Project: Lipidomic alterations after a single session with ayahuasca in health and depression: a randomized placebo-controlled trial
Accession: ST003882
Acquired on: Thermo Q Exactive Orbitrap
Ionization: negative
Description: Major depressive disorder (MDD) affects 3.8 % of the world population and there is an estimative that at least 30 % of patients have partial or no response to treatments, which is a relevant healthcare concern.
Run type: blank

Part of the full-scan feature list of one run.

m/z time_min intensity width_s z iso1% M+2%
467.3740 12.11 2.5e5 9 - - -
202.0295 12.13 4.1e5 5 - - -
257.1761 12.13 4.0e5 103 - - -
357.1559 12.13 3.5e5 62 - - -
450.1985 12.13 2.9e5 18 - - -
125.0972 12.13 2.7e5 53 - - -
233.1031 12.13 2.6e5 6 - - -
125.0608 12.13 2.4e5 7 - - -
621.0016 12.13 2.4e5 6 - - -
269.1030 12.13 2.3e5 12 - - -
369.1683 12.13 2.1e5 14 - - -
127.0765 12.14 4.2e5 97 - - -
357.2284 12.14 3.7e5 89 - - -
253.1437 12.14 3.2e5 48 - - -
131.0714 12.14 2.4e5 31 - - -
291.1449 12.14 2.3e5 6 - - -
167.0713 12.14 2.2e5 14 - - -
413.2545 12.14 2.2e5 7 - - -
501.2705 12.14 2.1e5 9 - - -
615.3239 12.15 2.8e5 5 - - -
413.3272 12.15 2.8e5 24 - - -
389.2905 12.15 2.7e5 22 - - -
277.1294 12.15 2.2e5 5 - - -
387.1663 12.16 4.1e5 43 - - -
213.1134 12.16 3.9e5 92 - - -
429.2494 12.16 3.9e5 104 - - -
531.3171 12.16 3.1e5 51 - - -
141.0219 12.16 2.9e5 6 - - -
409.3322 12.16 2.8e5 12 - - -
447.2711 12.16 2.4e5 10 - - -
156.9810 12.17 4.5e5 73 - - -
283.1553 12.17 4.1e5 89 - - -
171.0663 12.17 4.0e5 103 - - -
305.1759 12.17 3.8e5 86 - - -
427.2339 12.17 3.5e5 34 - - -
536.2714 12.17 2.8e5 4 - - -
225.9267 12.17 2.8e5 7 - - -
203.0926 12.17 2.6e5 15 - - -
503.2495 12.17 2.5e5 6 - - -
508.2396 12.17 2.3e5 6 - - -
203.0298 12.17 2.2e5 4 - - -
467.2057 12.18 3.1e5 21 - - -
343.1398 12.18 3.0e5 18 - - -
369.2646 12.18 2.9e5 11 - - -
494.2242 12.18 2.8e5 7 - - -
355.2124 12.18 2.7e5 6 - - -
170.9112 12.18 2.6e5 10 - - -
523.2556 12.18 2.6e5 9 - - -
325.1420 12.18 2.4e5 7 - - -
279.1004 12.18 2.1e5 7 - - -
279.1635 12.18 2.0e5 4 - - -
325.2009 12.20 3.6e5 74 - - -
519.1492 12.20 3.3e5 26 - - -
192.1395 12.20 3.2e5 53 - - -
396.1464 12.20 2.6e5 3 - - -
392.1564 12.20 2.5e5 13 - - -
485.2756 12.20 2.3e5 9 - - -
395.1837 12.20 2.2e5 4 - - -
452.2140 12.20 2.1e5 11 - - -
201.1497 12.20 1.7e5 6 - - -
271.1917 12.21 4.3e5 78 - - -
137.0608 12.21 2.6e5 17 - - -
383.3167 12.21 2.6e5 8 - - -
110.9758 12.21 2.4e5 14 - - -
296.0655 12.22 3.8e5 62 - - -
391.1975 12.22 3.2e5 35 - - -
208.0156 12.22 2.7e5 6 - - -
341.2332 12.23 4.7e5 78 - - -
297.1347 12.23 3.4e5 49 - - -
443.2284 12.23 3.4e5 43 - - -
371.2802 12.23 2.9e5 21 - - -
255.0876 12.24 2.9e5 45 - - -
178.1238 12.24 2.9e5 46 - - -
194.9887 12.24 2.8e5 14 - - -
329.1970 12.24 2.7e5 24 - - -
485.3083 12.24 2.5e5 6 - - -
229.0381 12.24 2.5e5 6 - - -
432.9508 12.24 2.4e5 4 - - -
214.1087 12.26 2.7e5 28 - - -
397.3321 12.27 3.3e5 36 - - -
397.2235 12.27 2.7e5 10 - - -
475.2909 12.27 2.5e5 10 - - -
431.1918 12.27 2.5e5 10 - - -
424.3876 12.27 2.2e5 6 - - -
351.1579 12.27 2.0e5 6 - - -
285.1709 12.28 4.0e5 80 - - -
165.0669 12.28 2.6e5 44 - - -
287.0447 12.28 2.2e5 8 - - -
287.1138 12.29 4.6e5 128 - - -
261.1345 12.29 3.5e5 125 - - -
172.1061 12.29 2.7e5 9 - - -
214.1895 12.29 2.7e5 15 - - -
413.2543 12.29 2.1e5 5 - - -
297.2074 12.29 2.0e5 8 - - -
197.0821 12.30 3.7e5 24 - - -
347.2076 12.30 3.4e5 26 - - -
309.1737 12.32 4.7e5 66 - - -
144.1111 12.32 2.7e5 10 - - -
186.0311 12.32 2.4e5 6 - - -
343.0370 12.32 2.2e5 5 - - -
111.0452 12.32 1.9e5 4 - - -
153.0227 12.33 2.5e5 16 - - -
320.1098 12.34 3.1e5 73 - - -
353.3061 12.34 3.0e5 52 - - -
275.1139 12.34 3.0e5 9 - - -
311.1499 12.35 3.1e5 15 - - -
233.1031 12.35 2.9e5 31 - - -
353.1998 12.35 2.8e5 6 - - -
258.9842 12.35 2.2e5 4 - - -
129.0306 12.35 2.0e5 8 - - -
217.0139 12.36 3.9e5 22 - - -
545.2962 12.36 2.5e5 4 - - -
288.0308 12.36 2.1e5 10 - - -
438.1980 12.36 2.1e5 8 - - -
198.9755 12.36 2.1e5 8 - - -
159.9789 12.37 2.5e5 9 - - -
135.0452 12.37 2.4e5 24 - - -
383.2072 12.37 2.3e5 4 - - -
468.3076 12.37 2.3e5 6 - - -
267.2330 12.37 2.1e5 8 - - -
287.1502 12.39 4.0e5 112 - - -
643.5547 12.39 3.6e5 77 - - -
397.1619 12.39 3.2e5 69 - - -
353.1734 12.39 3.1e5 54 - - -
351.2519 12.39 3.0e5 9 - - -
243.1965 12.39 3.0e5 64 - - -
282.2522 12.39 2.7e5 29 - - -
247.1187 12.39 2.7e5 19 - - -
371.2438 12.39 2.3e5 14 - - -
141.0921 12.39 2.3e5 5 - - -
543.3174 12.39 2.2e5 6 - - -
363.1664 12.39 2.1e5 6 - - -
507.4780 12.40 4.6e5 73 - - -
457.2807 12.40 4.1e5 53 - - -
319.1399 12.40 3.5e5 116 - - -
377.2181 12.40 3.1e5 26 - - -
523.2562 12.40 2.9e5 9 - - -
110.9758 12.40 2.8e5 41 - - -
141.0223 12.40 2.8e5 9 - - -
437.1950 12.40 2.6e5 8 - - -
427.2340 12.40 2.5e5 9 - - -
387.2755 12.40 2.3e5 4 - - -
182.9500 12.40 2.1e5 4 - - -
400.9985 12.40 2.0e5 5 - - -
241.1809 12.41 4.7e5 98 - - -
187.1340 12.41 4.1e5 121 - - -
487.2909 12.41 3.5e5 71 - - -
459.2239 12.41 3.4e5 24 - - -
231.1237 12.41 3.3e5 48 - - -
489.1909 12.41 3.1e5 14 - - -
517.3014 12.41 3.0e5 11 - - -
359.2440 12.41 2.7e5 19 - - -
369.2646 12.41 2.7e5 9 - - -
228.0409 12.41 2.6e5 12 - - -
208.0156 12.41 2.6e5 17 - - -
478.2292 12.41 2.5e5 6 - - -
195.1026 12.41 2.4e5 5 - - -
126.9050 12.41 2.4e5 10 - - -
369.1685 12.41 2.3e5 6 - - -
166.0873 12.41 2.3e5 31 - - -
361.0423 12.41 2.2e5 7 - - -
421.1633 12.41 2.1e5 5 - - -
409.3321 12.41 1.9e5 14 - - -
173.1183 12.42 4.5e5 99 - - -
503.2863 12.42 4.4e5 93 - - -
159.1026 12.42 3.4e5 78 - - -
131.0714 12.42 3.2e5 19 - - -
385.2233 12.42 2.8e5 20 - - -
291.1451 12.42 2.8e5 14 - - -
315.2540 12.42 2.6e5 27 - - -
267.1238 12.42 2.5e5 11 - - -
475.1747 12.42 2.3e5 11 - - -
101.0608 12.43 3.1e5 15 - - -
302.9989 12.43 2.3e5 7 - - -
391.2335 12.43 2.2e5 6 - - -
144.1111 12.43 2.1e5 9 - - -
172.1425 12.45 4.5e5 131 - - -
379.1975 12.45 2.9e5 32 - - -
621.0008 12.45 2.9e5 14 - - -
281.1746 12.45 2.8e5 9 - - -
279.1637 12.45 2.6e5 11 - - -
269.1032 12.45 2.5e5 7 - - -
298.2833 12.45 1.8e5 7 - - -
536.2714 12.46 2.6e5 29 - - -
517.2647 12.46 2.5e5 16 - - -
358.9618 12.46 2.5e5 6 - - -
418.2150 12.46 2.5e5 38 - - -
236.9714 12.47 3.5e5 61 - - -
283.1185 12.47 2.9e5 39 - - -
280.9787 12.47 2.3e5 14 - - -
439.2104 12.47 2.2e5 8 - - -
394.1735 12.48 4.1e5 94 - - -
127.0401 12.48 3.7e5 138 - - -
450.1983 12.48 3.4e5 44 - - -
133.9918 12.49 4.1e5 77 - - -
483.1730 12.49 2.9e5 3 - - -
471.2596 12.49 2.7e5 8 - - -
365.2358 12.49 2.7e5 8 - - -
382.3411 12.49 2.0e5 8 - - -
222.9519 12.49 1.9e5 4 - - -
408.1898 12.51 4.0e5 126 - - -
423.4207 12.51 2.1e5 11 - - -
387.2390 12.51 2.1e5 8 - - -
313.2022 12.51 1.9e5 4 - - -
341.2063 12.52 2.4e5 13 - - -
352.2131 12.52 2.1e5 9 - - -
424.1800 12.53 3.0e5 11 - - -
443.2287 12.53 2.4e5 11 - - -
475.2907 12.53 2.4e5 9 - - -
281.0369 12.53 2.2e5 5 - - -
508.2397 12.53 2.1e5 6 - - -
353.2158 12.53 1.9e5 15 - - -
361.0120 12.53 1.8e5 6 - - -
338.2395 12.54 3.1e5 15 - - -
165.0669 12.54 2.6e5 38 - - -
217.0137 12.55 3.3e5 4 - - -
211.0977 12.55 3.1e5 9 - - -
395.1660 12.55 2.0e5 13 - - -
431.1918 12.57 2.1e5 7 - - -
369.1683 12.57 1.9e5 17 - - -
182.9500 12.57 1.9e5 7 - - -
478.2293 12.58 2.7e5 39 - - -
329.1969 12.58 2.1e5 3 - - -
473.2824 12.59 3.5e5 11 - - -
198.1136 12.59 3.2e5 49 - - -
385.1874 12.59 2.7e5 24 - - -
509.2522 12.59 2.3e5 12 - - -
369.1915 12.59 2.0e5 11 - - -
184.0979 12.60 4.0e5 98 - - -
389.2908 12.60 2.3e5 12 - - -
302.9989 12.60 2.3e5 4 - - -
341.1604 12.60 2.2e5 9 - - -
227.0925 12.61 4.7e5 108 - - -
203.0926 12.61 3.0e5 57 - - -
292.0254 12.61 2.7e5 34 - - -
469.1577 12.61 2.6e5 42 - - -
531.2815 12.61 2.4e5 13 - - -
355.1757 12.61 2.3e5 13 - - -
267.1238 12.61 1.8e5 12 - - -
349.1421 12.63 3.7e5 71 - - -
509.3543 12.63 2.8e5 10 - - -
487.2544 12.63 2.7e5 4 - - -
337.2051 12.63 2.6e5 6 - - -
168.0302 12.63 2.4e5 8 - - -
311.1498 12.63 2.4e5 12 - - -
358.9619 12.63 1.7e5 9 - - -
409.1635 12.64 4.6e5 87 - - -
355.1528 12.64 2.8e5 39 - - -
371.2802 12.64 2.6e5 6 - - -
194.9887 12.64 2.3e5 17 - - -
195.1028 12.64 2.2e5 13 - - -
357.1559 12.64 2.1e5 5 - - -
199.0613 12.64 2.1e5 6 - - -
261.1708 12.64 1.9e5 7 - - -
399.2752 12.64 1.5e5 5 - - -
487.2903 12.65 2.3e5 8 - - -
465.2262 12.65 2.1e5 6 - - -
192.1395 12.65 2.0e5 19 - - -
300.1454 12.65 2.0e5 4 - - -
229.1808 12.66 4.2e5 78 - - -
494.2243 12.66 3.4e5 49 - - -
178.1237 12.66 3.0e5 17 - - -
361.0423 12.66 2.1e5 6 - - -
340.2937 12.66 2.1e5 6 - - -
341.1371 12.67 4.5e5 81 - - -
311.1269 12.67 3.4e5 93 - - -
670.5740 12.67 2.9e5 17 - - -
493.3386 12.67 2.5e5 13 - - -
514.3045 12.67 2.4e5 6 - - -
443.2287 12.67 2.1e5 12 - - -
141.0921 12.67 2.0e5 4 - - -
483.1733 12.69 2.9e5 11 - - -
317.1244 12.69 2.3e5 23 - - -
297.2073 12.69 1.8e5 14 - - -
186.0311 12.69 1.8e5 4 - - -
214.1087 12.70 2.4e5 13 - - -
523.0208 12.70 1.9e5 8 - - -
473.2799 12.71 3.2e5 24 - - -
381.2043 12.71 1.8e5 7 - - -
132.8679 12.72 2.3e5 4 - - -
520.2788 12.72 2.2e5 7 - - -
501.2703 12.72 2.1e5 6 - - -
287.9944 12.73 3.7e5 69 - - -
217.0136 12.73 3.4e5 5 - - -
343.0370 12.73 3.2e5 39 - - -
467.2059 12.73 3.1e5 32 - - -
208.0155 12.73 2.5e5 6 - - -
125.0608 12.73 2.1e5 8 - - -
129.0306 12.73 2.1e5 6 - - -
126.9051 12.75 2.4e5 25 - - -
141.0224 12.75 2.3e5 8 - - -
257.2397 12.75 2.3e5 19 - - -
367.1343 12.75 2.2e5 7 - - -
329.1972 12.75 1.9e5 9 - - -
525.2465 12.75 1.9e5 9 - - -
368.2421 12.75 1.8e5 5 - - -
495.4421 12.75 1.8e5 8 - - -
519.1490 12.76 2.9e5 36 - - -
197.0820 12.76 2.8e5 16 - - -
198.1135 12.76 2.6e5 3 - - -
475.2905 12.76 2.2e5 6 - - -
361.9893 12.76 1.9e5 9 - - -
481.2212 12.76 1.7e5 6 - - -
438.1983 12.77 3.0e5 5 - - -
392.1563 12.77 2.7e5 51 - - -
297.1349 12.77 2.7e5 15 - - -
101.0608 12.77 2.2e5 11 - - -
297.1705 12.77 2.1e5 4 - - -
229.0715 12.77 2.1e5 8 - - -
397.2446 12.77 2.1e5 11 - - -
431.2650 12.77 1.9e5 6 - - -
359.2438 12.77 1.6e5 4 - - -
307.0955 12.78 4.1e5 86 - - -
247.1186 12.78 2.7e5 34 - - -
288.0309 12.78 2.4e5 14 - - -
284.9907 12.78 2.2e5 10 - - -
313.2749 12.78 2.0e5 9 - - -
351.1578 12.79 2.6e5 42 - - -
117.0558 12.79 2.4e5 16 - - -
452.2137 12.79 2.3e5 11 - - -
261.1708 12.79 2.2e5 7 - - -
396.1461 12.81 4.3e5 42 - - -
241.0711 12.81 3.3e5 43 - - -
137.0608 12.81 2.5e5 8 - - -
343.1398 12.81 2.3e5 9 - - -
341.2229 12.81 2.3e5 11 - - -
339.1216 12.81 2.1e5 7 - - -
277.1294 12.82 2.7e5 23 - - -
493.3380 12.82 2.3e5 4 - - -
337.1062 12.82 2.1e5 17 - - -
341.2060 12.82 1.5e5 6 - - -
260.9463 12.83 4.2e5 13 - - -
325.1422 12.83 3.6e5 50 - - -
489.2704 12.83 3.0e5 18 - - -
286.0031 12.83 3.0e5 44 - - -
385.2233 12.83 2.5e5 14 - - -
325.1060 12.83 2.4e5 16 - - -
381.2047 12.83 1.9e5 17 - - -
378.1408 12.83 1.9e5 16 - - -
415.1743 12.83 1.5e5 4 - - -
423.1792 12.84 4.5e5 57 - - -
321.1112 12.84 3.4e5 81 - - -
377.1730 12.84 2.6e5 9 - - -
182.9500 12.84 2.6e5 26 - - -
425.2760 12.84 2.4e5 29 - - -
399.2389 12.84 2.4e5 22 - - -
340.2939 12.84 2.4e5 14 - - -
465.2258 12.84 1.8e5 6 - - -
108.9965 12.85 3.1e5 78 - - -
381.1321 12.85 2.6e5 26 - - -
286.9690 12.85 2.2e5 6 - - -
211.0976 12.85 2.1e5 9 - - -
549.5248 12.85 2.0e5 15 - - -
391.1530 12.85 1.9e5 6 - - -
457.2805 12.86 2.1e5 16 - - -
198.1137 12.88 2.7e5 15 - - -
253.0849 12.88 2.6e5 41 - - -
256.2001 12.89 2.7e5 14 - - -
334.9704 12.89 2.7e5 22 - - -
399.2022 12.89 2.5e5 11 - - -
539.3457 12.89 2.5e5 5 - - -
358.9619 12.89 2.4e5 13 - - -
309.0931 12.89 2.2e5 6 - - -
208.0154 12.89 2.1e5 6 - - -
315.2542 12.89 1.9e5 5 - - -
215.0100 12.89 1.9e5 5 - - -
309.1111 12.90 4.1e5 55 - - -
335.1267 12.90 3.9e5 54 - - -
517.3007 12.90 2.4e5 13 - - -
293.1163 12.90 2.2e5 13 - - -
267.1237 12.90 1.7e5 6 - - -
410.1625 12.91 4.0e5 35 - - -
153.0227 12.91 2.6e5 10 - - -
179.9557 12.91 2.5e5 14 - - -
439.2104 12.91 2.1e5 16 - - -
288.0308 12.91 2.1e5 5 - - -
469.2209 12.91 2.0e5 11 - - -
401.9242 12.91 2.0e5 9 - - -
141.0921 12.91 1.8e5 10 - - -
292.0615 12.92 2.5e5 9 - - -
464.2140 12.92 1.8e5 9 - - -
455.2054 12.92 1.7e5 4 - - -
230.9147 12.94 3.5e5 14 - - -
341.1606 12.94 2.3e5 9 - - -
459.9702 12.94 1.9e5 8 - - -
451.2106 12.95 4.1e5 78 - - -
399.9272 12.95 4.0e5 11 - - -
206.9746 12.95 3.6e5 19 - - -
257.8194 12.95 3.5e5 16 - - -
197.0820 12.95 3.0e5 5 - - -
395.1476 12.95 2.2e5 19 - - -
356.1715 12.95 2.2e5 10 - - -
231.9785 12.95 1.9e5 13 - - -
250.9172 12.95 1.5e5 6 - - -
383.1436 12.96 3.7e5 81 - - -
323.1266 12.96 3.1e5 20 - - -
395.1838 12.96 3.1e5 45 - - -
568.1246 12.96 2.5e5 10 - - -
339.1216 12.96 2.2e5 10 - - -
373.2234 12.96 2.1e5 9 - - -
